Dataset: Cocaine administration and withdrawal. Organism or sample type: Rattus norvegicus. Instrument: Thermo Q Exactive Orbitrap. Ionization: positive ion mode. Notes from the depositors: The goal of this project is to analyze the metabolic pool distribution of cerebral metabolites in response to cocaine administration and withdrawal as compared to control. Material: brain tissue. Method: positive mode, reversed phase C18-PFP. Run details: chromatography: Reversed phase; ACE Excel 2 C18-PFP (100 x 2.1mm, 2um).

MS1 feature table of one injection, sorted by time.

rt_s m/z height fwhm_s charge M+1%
160 751.3 1.0e5 2 - -
160 835.5 3.2e4 2 - -
160 983.7 2.8e4 4 - -
161 597.9 9.6e4 2 - -
161 856.1 6.4e4 4 - -
161 674.2 5.1e4 5 - -
161 451.9 4.9e4 2 - -
161 724.1 2.9e4 3 - -
161 231.5 8.6e4 3 - -
161 367.2 6.2e4 2 - -
161 900.1 4.3e4 1 - -
161 156.2 4.3e4 3 - -
161 788.4 3.5e4 2 - -
161 539.5 3.5e4 2 - -
161 663.8 2.7e4 2 - -
161 849.7 2.6e4 2 - -
161 823.1 2.6e4 3 - -
161 334.0 2.6e4 2 - -
161 462.9 2.6e4 2 - -
161 259.8 1.1e5 2 - -
161 154.2 8.8e4 2 - -
161 349.9 6.0e4 3 - -
161 330.9 4.7e4 3 - -
161 369.9 4.2e4 3 - -
161 932.4 3.8e4 3 - -
161 940.4 3.6e4 1 1 37
161 753.9 3.3e4 2 - -
161 316.6 2.9e4 2 - -
161 232.5 2.9e4 2 - -
161 313.0 2.7e4 4 - -
161 261.9 2.6e4 3 - -
162 347.9 1.1e5 2 1 39
162 350.9 8.8e4 3 1 34
162 333.2 3.7e4 3 - -
162 917.7 2.9e4 2 - -
162 233.2 2.6e4 10 - -
162 972.5 2.6e4 2 - -
162 897.9 4.7e4 3 1 55
162 466.8 4.0e4 4 - -
162 288.2 3.9e4 2 - -
162 352.9 3.5e4 2 - -
162 960.1 3.1e4 4 - -
162 82.7 3.0e4 2 - -
163 931.4 7.9e4 3 - -
163 704.5 5.9e4 3 - -
163 736.1 5.3e4 2 - -
163 536.6 4.4e4 3 1 48
163 529.0 4.2e4 2 - -
163 499.7 4.1e4 5 - -
163 824.4 3.5e4 1 - -
163 702.1 3.2e4 4 1 61
163 768.6 3.2e4 3 - -
163 938.7 2.9e4 4 - -
163 864.1 2.7e4 5 - -
163 95.4 1.0e5 9 - -
163 947.4 5.8e4 4 - -
163 721.0 5.7e4 4 - -
163 874.3 5.6e4 5 - -
163 697.1 5.1e4 4 - -
163 681.7 4.6e4 2 - -
163 836.8 4.5e4 2 - -
163 705.6 4.4e4 2 - -
163 659.0 4.1e4 4 - -
163 560.9 3.4e4 3 - -
163 527.8 2.9e4 2 - -
163 919.6 2.8e4 4 - -
163 746.4 2.8e4 4 - -
163 866.2 2.7e4 4 - -
163 193.5 2.6e4 3 - -
164 543.3 9.9e4 2 1 38
164 669.5 8.6e4 4 - -
164 555.2 8.1e4 2 1 35
164 865.9 7.0e4 2 - -
164 647.9 6.7e4 2 1 45
164 876.5 5.7e4 2 - -
164 662.5 5.5e4 3 - -
164 527.3 4.3e4 8 - -
164 722.4 3.9e4 5 - -
164 718.5 3.6e4 4 - -
164 578.9 3.6e4 2 - -
164 882.0 3.3e4 2 - -
164 680.2 2.9e4 4 - -
164 765.0 2.9e4 2 - -
164 530.0 2.8e4 2 - -
164 908.2 2.7e4 3 - -
164 692.9 6.9e4 3 - -
164 536.1 6.5e4 5 1 32
164 724.0 5.7e4 4 - -
164 658.5 5.2e4 3 - -
164 710.7 4.5e4 3 1 40
164 457.4 4.5e4 3 - -
164 892.7 4.4e4 3 - -
164 667.3 4.3e4 2 - -
164 720.0 3.9e4 9 - -
164 685.5 3.9e4 3 - -
164 659.7 3.7e4 2 - -
164 504.4 3.7e4 3 1 52
164 560.1 3.7e4 3 - -
164 562.0 3.5e4 3 - -
164 901.8 3.4e4 5 - -
164 640.9 3.3e4 3 - -
164 708.4 3.0e4 4 - -
164 260.1 2.9e4 2 - -
164 689.4 2.7e4 2 - -
164 707.5 2.7e4 3 - -
164 677.1 9.6e4 2 1 31
164 672.6 6.8e4 4 - -
164 618.6 6.7e4 2 - -
164 526.8 6.5e4 4 - -
164 660.5 5.9e4 4 - -
164 692.0 4.9e4 3 - -
164 845.5 3.9e4 2 - -
164 717.3 3.5e4 2 - -
164 701.3 3.2e4 4 - -
164 493.4 2.9e4 4 - -
165 837.0 9.5e4 2 - -
165 558.0 6.1e4 3 - -
165 815.2 5.6e4 3 - -
165 646.4 4.3e4 2 - -
165 947.8 3.8e4 3 - -
165 757.0 3.7e4 7 - -
165 396.7 2.8e4 4 - -
165 547.8 2.7e4 2 - -
165 551.5 2.6e4 5 - -
165 373.1 9.6e4 3 - -
165 238.1 8.8e4 2 - -
165 496.2 6.5e4 5 - -
165 531.4 6.3e4 3 - -
165 841.0 5.2e4 4 - -
165 618.1 4.0e4 4 - -
165 240.2 3.7e4 2 - -
165 518.2 3.6e4 3 - -
166 594.5 8.5e4 2 - -
166 561.2 3.6e4 4 - -
166 792.1 3.0e4 8 - -
166 94.3 2.6e4 11 - -
166 161.0 1.0e5 2 - -
166 790.5 5.8e4 3 - -
166 632.3 4.4e4 3 1 49
166 745.5 3.2e4 3 - -
166 753.3 3.1e4 4 - -
166 928.1 3.1e4 4 - -
166 564.3 1.1e5 3 - -
166 985.7 9.9e4 2 1 57
166 178.1 9.0e4 3 - -
166 538.4 5.8e4 4 - -
166 816.3 5.6e4 2 - -
166 248.1 5.2e4 2 1 27
166 765.3 4.4e4 2 - -
166 510.7 3.9e4 1 - -
166 928.5 3.5e4 6 - -
166 936.3 3.0e4 4 - -
166 619.4 3.0e4 4 - -
166 435.7 2.9e4 3 - -
166 537.1 2.7e4 3 - -
167 613.0 1.1e5 2 - -
167 493.6 8.0e4 2 - -
167 808.3 7.4e4 2 - -
167 743.0 6.6e4 2 1 38
167 803.8 6.1e4 3 1 38
167 751.6 5.8e4 4 - -
167 836.7 4.7e4 2 - -
167 613.6 4.3e4 3 - -
167 756.0 3.5e4 4 - -
167 868.8 3.3e4 3 - -
167 986.1 8.5e4 4 1 67
167 522.1 7.5e4 4 - -
167 665.3 5.9e4 5 - -
167 803.3 5.7e4 3 1 41
167 753.0 5.3e4 2 1 50
167 751.0 5.2e4 3 - -
167 837.5 5.0e4 3 - -
167 629.9 3.9e4 3 - -
167 548.6 3.2e4 5 - -
167 714.3 2.9e4 3 - -
167 451.0 2.8e4 3 - -
168 727.3 1.2e5 2 - -
168 492.1 1.1e5 4 - -
168 655.7 1.1e5 3 - -
168 882.5 6.0e4 3 - -
168 733.4 5.8e4 5 - -
168 212.2 5.8e4 4 - -
168 869.3 5.5e4 3 - -
168 340.3 4.8e4 2 - -
168 371.1 4.5e4 2 - -
168 872.6 4.2e4 3 - -
168 588.2 4.0e4 2 - -
168 234.0 3.7e4 14 - -
168 604.8 3.5e4 6 - -
168 980.5 3.4e4 2 - -
168 228.2 3.0e4 3 - -
168 229.1 2.7e4 2 - -
168 969.5 6.7e4 2 - -
168 648.1 6.4e4 4 - -
168 206.3 4.4e4 3 - -
168 740.9 4.4e4 7 - -
168 486.4 4.1e4 3 - -
168 454.3 3.8e4 4 - -
168 831.0 3.8e4 3 - -
168 907.2 3.7e4 2 - -
168 440.4 3.7e4 4 - -
168 402.2 3.0e4 2 - -
168 721.1 2.9e4 3 - -
168 520.5 2.8e4 3 - -
168 430.3 2.8e4 2 - -
168 462.2 2.6e4 7 - -
168 574.6 1.1e5 2 - -
168 768.3 1.1e5 3 - -
168 873.7 5.9e4 4 - -
168 610.2 5.3e4 3 - -
168 693.1 4.8e4 3 - -
168 717.8 4.7e4 2 - -
168 524.5 4.6e4 4 - -
168 835.6 4.0e4 8 - -
168 762.3 4.0e4 3 - -
168 523.7 3.6e4 3 - -
168 980.0 3.5e4 3 - -
168 950.3 3.4e4 2 - -
168 637.4 3.2e4 5 - -
168 683.4 3.1e4 4 - -
168 408.2 3.0e4 3 - -
168 549.1 2.9e4 6 - -
168 713.0 2.9e4 5 - -
168 868.1 2.8e4 4 - -
168 315.2 2.6e4 2 - -
169 556.5 1.1e5 2 - -
169 207.0 6.3e4 3 - -
169 568.9 6.3e4 2 - -
169 853.4 6.2e4 2 - -
169 524.1 6.2e4 4 - -
169 741.7 6.0e4 3 - -
169 896.9 5.4e4 4 1 52
169 606.2 4.5e4 3 - -
169 653.3 3.7e4 5 - -
169 837.2 3.5e4 3 - -
169 639.5 3.1e4 2 1 60
169 626.6 3.0e4 8 - -
169 989.7 2.7e4 4 1 86
169 755.6 2.7e4 7 - -
169 522.7 2.7e4 2 - -
169 614.5 2.6e4 4 - -
169 339.3 5.7e4 3 - -
169 661.0 4.2e4 3 - -
169 813.0 3.9e4 5 - -
169 276.1 3.8e4 2 - -
169 575.1 3.0e4 5 - -
169 862.8 2.6e4 3 - -
170 845.9 6.7e4 4 - -
170 271.1 5.6e4 2 1 23
170 971.2 4.9e4 2 - -
170 546.4 4.3e4 4 - -
170 333.2 3.2e4 2 - -
170 622.0 3.1e4 3 - -
170 774.9 2.7e4 3 - -
170 590.3 2.7e4 2 - -
170 508.5 1.0e5 5 - -
170 846.5 7.1e4 3 - -
170 475.9 6.2e4 3 1 47
170 797.1 3.7e4 4 - -
170 484.8 3.3e4 3 - -
170 769.8 3.0e4 5 - -
170 479.0 2.9e4 3 - -
170 717.4 8.6e4 3 - -
170 666.7 7.4e4 2 - -
170 861.1 6.4e4 5 - -
170 399.3 6.3e4 2 - -
170 651.4 5.9e4 6 - -
170 829.8 4.1e4 5 - -
170 437.8 3.9e4 3 - -
170 532.7 3.8e4 5 - -
170 868.5 3.6e4 5 - -
170 596.1 3.0e4 4 - -
171 860.7 1.1e5 4 1 44
171 508.1 8.3e4 4 - -
171 509.3 6.0e4 4 - -
171 791.0 4.2e4 4 - -
171 693.5 3.2e4 6 - -
171 278.1 3.1e4 2 - -
171 760.3 7.9e4 5 1 52
171 888.1 7.3e4 4 - -
171 622.4 5.3e4 3 - -
171 691.9 3.3e4 5 - -
171 235.4 3.1e4 2 - -
171 560.3 3.0e4 2 - -
171 681.9 2.8e4 5 - -
172 546.9 1.1e5 4 1 25
172 605.7 1.1e5 2 - -
172 646.1 8.0e4 3 - -
172 445.2 7.4e4 4 1 29
172 456.8 6.6e4 3 - -
172 314.2 6.2e4 2 - -
172 888.4 5.7e4 4 - -
172 658.7 5.4e4 3 - -
172 632.9 5.3e4 3 - -
172 692.5 4.5e4 4 - -
172 607.8 4.4e4 3 - -
172 700.8 4.1e4 6 - -
172 651.8 3.8e4 2 - -
172 837.6 3.7e4 7 - -
172 597.1 3.6e4 4 - -
172 241.2 3.5e4 1 - -
172 626.9 3.4e4 2 - -
172 561.4 2.9e4 3 - -
172 703.2 2.8e4 3 - -
172 910.4 2.7e4 3 - -
172 896.2 2.7e4 3 - -
172 773.5 2.6e4 2 - -
172 669.6 1.0e5 3 1 58
172 633.9 8.4e4 3 - -
172 822.4 7.1e4 5 - -
172 817.4 6.7e4 2 - -
172 665.2 5.4e4 2 - -
172 970.7 5.4e4 2 - -
172 595.1 4.7e4 4 - -
172 636.6 4.6e4 5 - -
172 627.9 3.9e4 4 - -
172 608.9 3.8e4 2 - -
172 858.9 3.1e4 2 - -
172 630.2 3.0e4 6 - -
172 721.1 3.0e4 2 - -
172 796.1 3.0e4 4 - -
172 562.3 3.0e4 3 - -
172 519.3 2.8e4 3 - -
172 679.4 1.1e5 2 1 38
172 529.1 9.3e4 2 - -
172 645.1 6.3e4 2 - -
172 821.6 6.2e4 2 - -
172 594.2 5.9e4 5 - -
172 695.7 4.5e4 4 - -
172 806.0 4.4e4 4 - -
172 889.8 3.6e4 4 - -
172 534.8 3.5e4 6 - -
172 711.1 3.4e4 3 - -
172 838.2 3.4e4 3 - -
172 998.1 3.1e4 5 - -
172 550.5 3.1e4 3 - -
172 999.7 2.8e4 6 - -
173 676.5 8.2e4 3 - -
173 807.2 5.8e4 6 - -
173 833.7 4.4e4 6 - -
173 555.3 3.1e4 3 - -
173 418.3 3.0e4 5 - -
173 691.0 2.7e4 2 - -
173 855.1 2.6e4 3 - -
173 768.6 9.1e4 3 - -
173 373.1 9.1e4 4 1 29
173 662.4 6.3e4 3 1 57
173 688.3 5.9e4 3 - -
173 699.4 5.6e4 3 - -
173 665.5 5.1e4 4 - -
173 851.6 5.0e4 3 - -
173 849.9 4.9e4 4 - -
173 926.8 4.1e4 2 - -
173 828.0 4.0e4 4 - -
173 935.3 3.7e4 2 - -
173 911.0 3.6e4 4 - -
173 694.4 3.2e4 9 - -
174 981.1 6.1e4 2 - -
174 813.6 5.3e4 2 - -
174 823.2 5.1e4 4 - -
174 891.1 5.1e4 6 - -
174 894.7 4.7e4 4 - -
174 775.8 4.5e4 1 - -
174 957.7 3.9e4 7 - -
174 411.7 3.6e4 3 - -
174 781.7 3.5e4 8 - -
174 303.6 3.2e4 3 - -
174 996.5 3.2e4 2 - -
174 921.3 3.0e4 5 1 89
174 992.8 2.8e4 4 - -
174 556.2 2.8e4 4 - -
174 494.0 2.7e4 4 - -
174 414.8 2.6e4 3 - -
174 375.2 1.1e5 3 1 37
174 486.6 1.1e5 2 - -
174 755.8 9.1e4 3 - -
174 490.6 8.5e4 2 - -
174 617.1 8.5e4 4 - -
174 952.9 7.8e4 3 1 60
174 824.1 7.7e4 3 - -
174 831.7 6.6e4 2 1 62
174 413.8 5.6e4 2 - -
174 842.8 5.4e4 3 - -
174 666.0 4.4e4 7 - -
174 275.2 4.3e4 2 - -
174 859.8 3.8e4 8 - -
174 875.1 3.7e4 8 - -
174 954.6 3.6e4 6 - -
174 980.6 3.3e4 4 - -
174 606.6 3.3e4 2 - -
174 439.9 1.2e5 2 - -
174 567.2 1.1e5 3 - -
174 973.9 7.9e4 4 - -
174 749.8 7.1e4 4 - -
174 936.7 6.5e4 2 1 87
174 875.8 5.5e4 3 - -
174 841.9 4.4e4 4 - -
174 985.5 4.2e4 3 - -
174 453.9 3.6e4 2 - -
174 998.9 3.5e4 6 - -
